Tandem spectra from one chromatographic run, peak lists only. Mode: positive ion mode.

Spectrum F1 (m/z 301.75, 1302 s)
119.0837 = 999
135.0793 = 918
159.1149 = 881
105.0678 = 788
157.0990 = 786
133.0976 = 742
107.0834 = 741
131.0855 = 719
145.1007 = 706
175.1063 = 658
121.0636 = 650
157.1025 = 642
171.1147 = 623
143.0852 = 613
213.1281 = 608
185.0946 = 605
55.0168 = 604
143.0818 = 596
171.1110 = 583
299.1617 = 559
109.1005 = 558
195.1147 = 556

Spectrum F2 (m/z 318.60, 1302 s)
119.0822 = 999
157.0990 = 899
105.0692 = 885
119.0868 = 799
313.1750 = 745
133.0992 = 736
145.1007 = 735
81.0685 = 716
313.1850 = 711
315.1932 = 694
171.1147 = 693
183.1154 = 685
131.0839 = 680
213.1281 = 678
173.0964 = 674
107.0819 = 633
121.1022 = 620
159.1131 = 611
211.1100 = 605
159.1167 = 604
185.1328 = 593
197.1319 = 583

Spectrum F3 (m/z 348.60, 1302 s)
119.0822 = 999
145.0990 = 964
105.0678 = 957
171.1147 = 929
135.0776 = 918
157.0990 = 905
133.0992 = 884
161.0956 = 831
159.1149 = 828
107.0848 = 806
107.0819 = 740
121.0976 = 738
171.1184 = 721
183.1154 = 714
147.1150 = 693
173.0964 = 682
131.0839 = 678
149.0952 = 676
143.0835 = 674
197.1319 = 642
123.0784 = 634
175.1063 = 630

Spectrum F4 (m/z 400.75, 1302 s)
109.0991 = 999
133.0976 = 905
149.0969 = 877
135.0776 = 865
119.0837 = 856
107.0848 = 810
161.0938 = 805
159.1149 = 797
133.1024 = 773
145.1007 = 763
121.0976 = 760
173.0946 = 722
375.1911 = 718
183.1154 = 705
381.2057 = 678
121.1022 = 677
105.0692 = 674
157.1007 = 665
109.0639 = 639
385.2016 = 636
187.1074 = 635
143.0818 = 622

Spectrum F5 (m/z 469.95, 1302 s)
443.1011 = 999
443.0863 = 652
461.2268 = 540
443.1720 = 530
437.2368 = 525
465.2516 = 525
459.2540 = 486
441.2295 = 458
459.2330 = 456
453.2446 = 443
441.1971 = 443
445.2729 = 439
447.2332 = 434
461.2177 = 432
459.2480 = 422
439.1971 = 418
457.2525 = 417
443.2075 = 409
449.2216 = 407
457.2165 = 405
449.2365 = 404
439.2147 = 401

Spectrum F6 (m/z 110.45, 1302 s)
58.0641 = 999
55.9328 = 920
81.9367 = 822
57.9337 = 443
72.9357 = 364
77.0371 = 324
59.0719 = 319
62.9277 = 233
91.0523 = 227
59.9285 = 183
51.0216 = 150
65.0377 = 147
56.9410 = 145
79.0524 = 143
105.0678 = 139
55.0532 = 127
65.0355 = 126
71.9285 = 118
65.0400 = 110
67.0526 = 102
71.9308 = 98
53.0377 = 81

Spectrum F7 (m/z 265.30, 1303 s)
145.0973 = 999
119.0852 = 963
105.0678 = 901
143.0835 = 882
105.0649 = 850
157.0990 = 844
145.1007 = 841
159.1131 = 840
131.0823 = 825
119.0807 = 817
171.1129 = 783
107.0834 = 757
129.0665 = 725
185.1309 = 648
173.0946 = 647
143.0869 = 635
169.0987 = 605
155.0836 = 599
135.0793 = 584
105.0721 = 581
133.0976 = 560
121.0976 = 548

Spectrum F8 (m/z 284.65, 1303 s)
105.0678 = 999
145.0990 = 924
119.0852 = 848
119.0822 = 725
133.0976 = 716
171.1147 = 611
107.0848 = 606
157.0990 = 592
183.1135 = 583
157.0954 = 570
105.0649 = 569
143.0835 = 567
131.0823 = 560
143.0802 = 559
155.0819 = 521
159.0795 = 520
181.0978 = 519
67.0537 = 498
159.1149 = 497
193.0962 = 488
197.0944 = 488
149.0969 = 478

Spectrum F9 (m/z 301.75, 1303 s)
119.0837 = 999
187.1113 = 687
145.0990 = 682
157.0990 = 666
133.0992 = 640
105.0678 = 634
107.0819 = 590
119.0807 = 570
159.1149 = 567
147.1150 = 560
131.0839 = 549
199.1099 = 545
183.1154 = 530
195.1147 = 524
181.0978 = 513
171.1147 = 497
143.0835 = 484
173.1315 = 471
197.1319 = 471
185.1290 = 470
169.1006 = 468
161.0938 = 461

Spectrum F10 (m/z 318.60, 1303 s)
119.0822 = 999
145.1007 = 941
157.1025 = 914
107.0834 = 893
171.1129 = 864
133.1008 = 828
143.0835 = 827
157.0954 = 823
105.0664 = 819
145.0973 = 802
315.1907 = 798
315.1558 = 794
199.1079 = 793
313.1750 = 776
157.0990 = 749
105.0692 = 741
255.1359 = 733
211.1467 = 709
315.1633 = 708
159.1149 = 705
161.0938 = 705
131.0855 = 699

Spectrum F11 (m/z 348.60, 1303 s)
145.0990 = 999
119.0822 = 854
157.0990 = 787
123.0769 = 728
107.0834 = 694
121.0991 = 662
159.1167 = 645
131.0823 = 629
183.1154 = 612
161.0920 = 610
195.1127 = 599
135.0776 = 597
133.1008 = 593
105.0664 = 564
331.1933 = 558
105.0707 = 556
133.0976 = 553
145.0957 = 530
143.0835 = 528
123.0800 = 523
329.1729 = 520
159.1131 = 496

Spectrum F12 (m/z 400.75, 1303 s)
105.0678 = 999
107.0834 = 961
119.0822 = 839
121.0991 = 818
133.1008 = 811
193.0669 = 789
375.1884 = 787
145.0973 = 738
147.1150 = 719
143.0869 = 718
133.0976 = 689
377.1897 = 681
123.0784 = 681
381.2002 = 667
109.0991 = 662
375.1830 = 657
121.0960 = 655
131.0839 = 653
173.0964 = 648
161.0956 = 640
185.0927 = 636
399.2138 = 633

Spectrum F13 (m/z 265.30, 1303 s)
119.0822 = 999
143.0819 = 924
105.0678 = 919
145.1008 = 881
157.0990 = 878
143.0853 = 702
131.0856 = 623
145.0974 = 619
131.0824 = 581
159.1167 = 571
171.1147 = 564
107.0820 = 550
133.0992 = 549
142.0761 = 538
173.0946 = 534
169.0988 = 495
155.0802 = 495
169.1024 = 484
195.1128 = 452
155.0854 = 444
128.0589 = 444
183.1155 = 441

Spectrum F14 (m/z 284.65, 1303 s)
119.0837 = 999
131.0840 = 874
105.0678 = 799
145.0991 = 799
157.1008 = 757
159.1149 = 685
81.0673 = 683
133.0992 = 682
143.0819 = 681
157.0972 = 648
159.1185 = 599
107.0834 = 580
95.0854 = 570
159.0760 = 559
149.0952 = 553
185.1290 = 549
135.0793 = 539
161.0956 = 531
147.1151 = 530
169.0970 = 526
171.1147 = 524
147.0810 = 514

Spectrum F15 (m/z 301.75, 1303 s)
119.0822 = 999
145.0991 = 990
107.0849 = 972
105.0664 = 963
131.0840 = 906
157.0990 = 845
107.0820 = 797
133.0976 = 774
159.1167 = 771
171.1166 = 758
143.0819 = 747
183.1155 = 716
147.1185 = 663
93.0688 = 612
179.0838 = 597
135.0793 = 596
117.0670 = 584
185.0927 = 580
155.0837 = 576
159.0795 = 574
69.0678 = 573
121.0621 = 554

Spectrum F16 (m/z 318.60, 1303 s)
119.0807 = 999
105.0678 = 991
315.1634 = 981
133.0976 = 903
131.0824 = 854
119.0868 = 841
195.1128 = 820
183.1136 = 815
143.0819 = 802
145.0991 = 798
121.0991 = 794
315.1933 = 791
157.1025 = 777
173.0946 = 765
159.1132 = 760
171.1184 = 729
199.1139 = 721
143.0853 = 690
313.1776 = 685
211.1080 = 672
123.0800 = 660
147.0810 = 650

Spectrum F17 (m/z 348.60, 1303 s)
187.1113 = 999
119.0822 = 985
157.0990 = 958
161.0938 = 956
173.0965 = 954
133.0976 = 931
107.0834 = 927
145.0991 = 919
105.0678 = 826
213.1241 = 804
135.0793 = 795
171.1147 = 794
171.1184 = 788
123.0785 = 784
121.1007 = 742
143.0853 = 687
173.0909 = 682
143.0819 = 679
329.1679 = 672
169.0988 = 669
175.1082 = 666
109.0639 = 662

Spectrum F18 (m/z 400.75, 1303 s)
133.0992 = 999
119.0822 = 951
135.0793 = 903
121.0991 = 864
145.0991 = 830
107.0849 = 795
385.1934 = 750
159.1149 = 741
105.0664 = 734
157.1008 = 715
173.0928 = 692
197.1300 = 667
149.0935 = 663
109.1020 = 650
373.1979 = 649
161.0938 = 648
183.1155 = 644
147.1151 = 643
131.0824 = 628
397.1996 = 622
383.2176 = 616
399.2139 = 606

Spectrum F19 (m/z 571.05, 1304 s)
529.2158 = 999
515.2346 = 961
529.2480 = 899
515.2505 = 843
515.2250 = 792
539.2521 = 670
547.2526 = 669
517.2314 = 667
527.2217 = 619
513.2131 = 608
541.2067 = 608
521.2078 = 599
537.2067 = 594
557.2986 = 574
531.2621 = 568
517.2155 = 566
513.2798 = 558
527.2636 = 552
519.2416 = 550
529.2545 = 547
529.2319 = 545
519.2993 = 543

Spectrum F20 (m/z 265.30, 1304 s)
157.0990 = 999
145.0991 = 935
145.1024 = 905
119.0837 = 898
159.1132 = 794
105.0678 = 788
143.0836 = 769
107.0834 = 734
143.0802 = 713
131.0872 = 681
131.0824 = 676
133.0960 = 650
155.0819 = 647
195.1128 = 630
171.1166 = 606
95.0854 = 586
169.0988 = 584
129.0665 = 579
185.1271 = 552
133.1009 = 551
156.0906 = 531
142.0761 = 531

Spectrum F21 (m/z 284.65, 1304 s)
145.0991 = 999
157.0990 = 950
133.1009 = 776
131.0824 = 776
119.0853 = 759
105.0693 = 741
119.0822 = 720
145.1024 = 713
131.0856 = 641
143.0802 = 587
95.0826 = 581
81.0686 = 559
133.0976 = 541
109.0991 = 538
107.0834 = 534
93.0688 = 532
143.0853 = 531
161.0974 = 520
195.1148 = 514
171.1147 = 512
183.1155 = 508
121.0976 = 495

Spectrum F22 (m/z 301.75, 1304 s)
195.1148 = 999
105.0664 = 958
143.0836 = 949
119.0837 = 948
145.0991 = 867
157.0972 = 859
107.0834 = 852
299.1617 = 776
105.0693 = 743
133.0976 = 725
133.1009 = 687
145.0957 = 682
183.1117 = 672
93.0688 = 666
145.1041 = 652
159.1132 = 644
131.0840 = 617
173.1353 = 604
169.1006 = 602
119.0883 = 595
155.0837 = 594
211.1101 = 590

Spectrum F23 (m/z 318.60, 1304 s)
107.0834 = 999
313.1801 = 924
131.0840 = 870
119.0822 = 865
145.0991 = 835
105.0693 = 815
253.1598 = 773
169.1006 = 762
133.0976 = 741
133.1009 = 733
173.0965 = 701
131.0807 = 695
171.1147 = 691
157.0972 = 683
311.1610 = 680
119.0853 = 673
157.1025 = 671
159.1167 = 651
183.1174 = 612
195.1167 = 608
159.1114 = 603
175.1119 = 603

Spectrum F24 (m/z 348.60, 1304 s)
107.0834 = 999
131.0840 = 790
157.0990 = 787
119.0853 = 770
119.0822 = 741
149.0935 = 693
159.1132 = 675
133.0992 = 671
143.0836 = 669
105.0678 = 661
199.1120 = 652
173.0946 = 625
145.0991 = 624
171.1147 = 615
135.0777 = 591
329.1806 = 584
187.1094 = 560
121.0960 = 550
145.1024 = 533
175.1100 = 529
185.1290 = 521
123.0769 = 515

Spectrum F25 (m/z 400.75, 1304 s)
119.0837 = 999
145.0991 = 900
385.1934 = 849
397.1941 = 835
381.2003 = 821
373.2006 = 803
397.2080 = 790
399.2083 = 774
107.0863 = 771
385.1852 = 766
375.1803 = 742
383.1902 = 741
159.1132 = 722
135.0777 = 721
171.1129 = 713
387.1854 = 703
161.0938 = 689
107.0834 = 686
389.1741 = 665
105.0678 = 660
133.0960 = 659
399.2139 = 643

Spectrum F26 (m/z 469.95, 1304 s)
443.0983 = 999
435.2196 = 637
459.2391 = 578
133.0992 = 574
445.1871 = 552
443.2490 = 537
441.2178 = 527
459.2301 = 512
439.2443 = 511
459.2451 = 504
447.2274 = 498
453.2268 = 495
441.1913 = 469
445.2552 = 469
449.1980 = 460
465.2093 = 456
445.2315 = 455
467.2069 = 454
459.2542 = 449
439.2354 = 446
451.2295 = 444
437.2575 = 441

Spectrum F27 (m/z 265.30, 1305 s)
105.0692 = 999
145.1007 = 873
119.0822 = 839
157.0990 = 784
157.1025 = 691
143.0818 = 686
131.0839 = 655
107.0863 = 637
145.0974 = 592
171.1147 = 537
173.0964 = 535
129.0665 = 532
143.0869 = 529
107.0834 = 522
159.1131 = 509
155.0854 = 499
91.0523 = 496
157.0954 = 495
169.0988 = 465
133.0992 = 459
121.1007 = 431
185.1328 = 425

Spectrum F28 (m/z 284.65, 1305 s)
145.0990 = 999
119.0853 = 910
105.0678 = 797
157.0990 = 742
119.0822 = 714
157.1025 = 699
107.0834 = 668
143.0818 = 599
183.1135 = 593
131.0823 = 565
195.1147 = 544
169.0969 = 540
159.1131 = 534
133.0976 = 529
105.0707 = 521
171.1129 = 516
81.0698 = 500
95.0840 = 496
109.0991 = 490
133.1024 = 481
93.0687 = 461
185.1290 = 452

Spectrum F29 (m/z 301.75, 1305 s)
105.0664 = 999
119.0837 = 970
145.0990 = 890
121.0991 = 853
131.0839 = 848
145.1024 = 801
169.0988 = 788
157.0972 = 777
159.1167 = 775
159.0795 = 762
81.0673 = 754
197.1319 = 753
187.1094 = 739
199.1099 = 718
119.0807 = 713
157.1007 = 708
109.0991 = 702
171.1147 = 699
133.0992 = 677
107.0834 = 660
299.1617 = 658
135.0776 = 640

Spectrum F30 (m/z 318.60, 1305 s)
119.0822 = 999
157.0990 = 825
133.0992 = 815
119.0853 = 805
143.0835 = 779
107.0848 = 759
145.0990 = 751
131.0823 = 634
135.0776 = 629
105.0664 = 624
147.1150 = 620
145.1024 = 610
187.1074 = 566
95.0840 = 555
107.0878 = 544
315.1932 = 544
107.0805 = 541
311.1634 = 512
193.0981 = 496
109.0976 = 493
159.0812 = 492
147.0759 = 491

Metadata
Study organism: Water
Material: river water passive sampler extract
Method: in-house method, reversed-phase LC-HRMS
Accession: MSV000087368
